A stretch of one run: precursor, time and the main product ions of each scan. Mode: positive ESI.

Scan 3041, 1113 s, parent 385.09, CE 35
367.010 100, 294.930 77, 324.969 46, 349.092 41, 277.020 40, 259.001 15, 306.987 12, 265.013 10, 336.802 8, 222.924 5, 330.881 3, 318.873 2

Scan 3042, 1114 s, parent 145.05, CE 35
126.920 100, 98.877 18, 84.961 8, 96.977 4

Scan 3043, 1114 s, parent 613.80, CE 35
443.175 100, 595.508 79, 442.287 67, 604.601 66, 552.976 54, 362.057 54, 361.142 50, 543.215 49, 370.897 46, 523.379 44, 549.548 43, 492.231 43, 450.846 40, 347.037 37, 355.275 30, 443.854 30, 596.464 30, 436.391 29

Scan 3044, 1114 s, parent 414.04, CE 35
324.082 100, 396.279 29, 294.041 27, 377.887 5, 395.076 4, 354.244 4, 306.120 3, 366.176 2

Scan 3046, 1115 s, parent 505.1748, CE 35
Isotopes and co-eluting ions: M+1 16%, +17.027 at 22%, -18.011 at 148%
486.388 100, 487.310 98, 489.141 22, 325.054 18, 488.242 17, 319.243 16, 478.583 16, 450.356 13, 288.949 13, 343.166 13, 369.039 13, 469.156 12, 427.233 12, 288.005 8, 333.093 7, 415.071 7, 360.193 7, 379.145 6

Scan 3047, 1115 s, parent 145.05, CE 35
126.876 100, 98.920 16, 84.875 6, 96.924 2, 114.967 2

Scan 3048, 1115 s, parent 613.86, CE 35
596.402 100, 595.418 94, 583.283 91, 442.368 77, 443.197 68, 451.074 59, 437.838 53, 452.086 50, 594.640 36, 559.269 25, 433.260 24, 578.379 21, 313.388 21, 484.243 17, 577.136 17, 569.513 15, 333.260 13, 541.051 13

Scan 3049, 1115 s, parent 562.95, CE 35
473.462 100, 430.283 67, 383.153 53, 354.142 48, 509.845 35, 401.068 33, 526.309 22, 545.355 19, 442.271 19, 544.402 18

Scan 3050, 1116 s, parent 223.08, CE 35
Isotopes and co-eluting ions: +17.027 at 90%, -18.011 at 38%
204.909 100, 177.004 56, 187.037 33, 192.864 10, 96.993 9, 169.070 9, 162.968 7, 207.099 7, 181.138 6, 158.961 5, 80.916 5, 166.968 4, 194.967 4, 179.066 4, 146.841 4, 164.972 3, 206.111 3, 108.916 3

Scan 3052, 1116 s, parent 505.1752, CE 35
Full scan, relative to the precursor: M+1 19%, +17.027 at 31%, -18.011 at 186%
486.759 100, 487.545 74, 466.986 23, 384.115 20, 325.314 15, 468.279 13, 339.061 13, 444.803 12, 478.319 11, 342.336 10, 485.085 10, 414.420 8, 376.395 8, 451.010 8, 181.142 7, 459.147 6, 373.178 6, 360.342 6

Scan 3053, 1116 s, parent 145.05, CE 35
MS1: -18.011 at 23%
126.958 100, 98.928 15, 84.927 7, 96.880 3

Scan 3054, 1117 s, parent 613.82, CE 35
574.887 100, 442.013 87, 595.525 70, 450.996 57, 560.600 46, 553.107 40, 354.943 33, 484.367 33, 578.353 32, 523.006 29, 274.223 27, 596.152 25, 559.429 23, 434.272 22, 576.268 20, 289.006 19, 391.813 19, 470.660 18

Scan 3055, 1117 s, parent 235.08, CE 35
216.953 100, 189.002 54, 207.058 28, 199.032 21, 179.001 19, 144.876 16, 170.859 13, 175.014 11, 191.173 10, 204.990 7, 180.849 6, 152.883 6, 163.059 6, 193.203 5, 109.013 5, 164.958 5, 103.074 5, 138.892 5

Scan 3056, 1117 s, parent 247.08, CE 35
229.079 100, 169.005 48, 211.078 13, 181.095 12, 163.013 11, 148.022 9, 138.988 9, 201.152 7, 192.996 5, 144.962 5, 228.185 5, 198.988 5, 182.947 4, 161.001 4, 186.840 3, 219.173 3, 174.847 3, 133.029 2

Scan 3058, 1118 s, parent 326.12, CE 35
289.916 100, 269.178 34, 271.942 31, 308.068 30, 289.220 16, 253.924 11, 162.861 7, 163.880 6, 145.844 5, 268.147 5, 145.013 5, 241.991 5, 280.177 4, 236.054 4, 260.217 4, 248.103 3, 217.908 3, 317.000 3

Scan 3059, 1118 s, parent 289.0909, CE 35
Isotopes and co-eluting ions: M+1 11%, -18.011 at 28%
271.044 100, 253.074 46, 126.959 39, 280.077 15, 243.137 10, 144.848 10, 210.997 9, 223.121 8, 224.912 8, 198.992 7, 261.078 7, 162.932 6, 229.043 5, 192.984 5, 235.014 5, 241.057 5, 152.948 5, 208.056 4

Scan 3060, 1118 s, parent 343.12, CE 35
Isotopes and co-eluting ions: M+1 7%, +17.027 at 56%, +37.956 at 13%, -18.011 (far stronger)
325.098 100, 324.365 30, 270.968 15, 289.134 15, 307.155 15, 216.957 11, 276.967 9, 229.138 7, 326.198 7, 199.085 6, 294.273 6, 237.080 5, 180.972 5, 308.172 5, 259.030 5, 283.224 4, 207.220 4, 334.165 3

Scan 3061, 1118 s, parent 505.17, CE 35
487.097 100, 486.358 53, 342.400 28, 468.454 17, 488.155 11, 325.118 11, 356.040 10, 438.986 10, 415.279 8, 469.658 8, 451.212 8, 268.322 7, 414.486 7, 388.669 5, 361.436 5, 251.869 4, 299.286 4, 337.234 4

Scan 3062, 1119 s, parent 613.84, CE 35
484.186 100, 355.139 52, 595.304 44, 485.303 16, 596.314 7, 356.237 7, 466.255 5, 538.285 4, 577.479 4, 451.194 3, 578.502 3, 442.311 3, 416.334 3, 600.435 3, 512.095 3, 571.292 3, 433.411 3, 406.112 2

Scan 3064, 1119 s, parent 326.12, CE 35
269.177 100, 308.235 97, 289.862 70, 268.111 21, 280.076 17, 272.278 16, 298.111 12, 270.252 12, 182.140 9, 259.977 8, 163.929 7, 316.882 7, 193.965 7, 146.065 5, 247.756 4, 163.014 4, 165.047 3, 253.905 3

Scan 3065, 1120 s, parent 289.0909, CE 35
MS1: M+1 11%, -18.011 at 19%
271.099 100, 253.092 33, 126.877 22, 223.038 19, 210.974 16, 243.008 12, 145.065 11, 225.019 11, 229.035 9, 235.026 9, 198.870 9, 168.933 7, 163.081 7, 153.128 6, 192.973 5, 184.993 5, 260.962 5, 156.919 5

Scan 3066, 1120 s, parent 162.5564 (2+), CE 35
116.865 100, 144.877 93, 134.946 17, 126.849 15, 114.897 9, 96.956 5, 84.880 3, 102.676 3

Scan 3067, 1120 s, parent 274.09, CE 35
256.081 100, 238.067 83, 225.989 28, 154.070 4, 246.230 3, 130.021 2

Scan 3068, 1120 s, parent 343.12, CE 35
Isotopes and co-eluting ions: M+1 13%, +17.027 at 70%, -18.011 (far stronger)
324.225 100, 325.292 67, 252.173 13, 307.258 10, 306.286 9, 288.286 9, 237.077 9, 294.317 7, 295.347 6, 265.278 5, 253.212 5, 297.222 4, 268.278 4, 255.138 4, 162.040 3, 289.186 3, 202.102 3, 311.959 3

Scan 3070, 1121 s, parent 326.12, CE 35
308.087 100, 289.860 89, 271.961 21, 280.113 20, 269.192 13, 182.078 11, 298.115 11, 193.974 9, 259.955 8, 254.058 7, 164.981 6, 316.768 6, 289.227 6, 259.232 5, 163.932 4, 162.936 4, 248.036 3, 224.047 3

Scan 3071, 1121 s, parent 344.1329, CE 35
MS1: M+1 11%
326.124 100, 308.230 2

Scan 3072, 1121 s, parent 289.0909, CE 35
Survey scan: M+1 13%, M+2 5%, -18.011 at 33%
271.013 100, 253.080 52, 126.934 32, 198.862 14, 228.809 12, 261.043 11, 222.997 10, 211.135 10, 235.100 9, 243.127 9, 200.917 9, 168.967 7, 225.012 6, 241.250 6, 193.062 6, 151.078 5, 144.938 5, 187.202 4

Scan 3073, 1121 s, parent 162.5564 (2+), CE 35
116.954 100, 144.925 82, 134.816 19, 126.917 14, 114.939 7, 96.982 3, 106.958 3, 102.739 3, 98.887 3, 84.964 2

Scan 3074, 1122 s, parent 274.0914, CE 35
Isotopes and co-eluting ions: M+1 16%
256.081 100, 238.037 78, 225.943 28, 154.082 14, 246.071 7, 129.961 5, 228.230 4, 141.907 3

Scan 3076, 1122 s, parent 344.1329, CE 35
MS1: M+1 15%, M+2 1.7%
326.205 100

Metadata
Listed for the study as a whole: food metagenome, blank sample
Instrument: LTQ-FT (Thermo Fisher Scientific)
Run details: food: Honey; organism: food metagenome
Study: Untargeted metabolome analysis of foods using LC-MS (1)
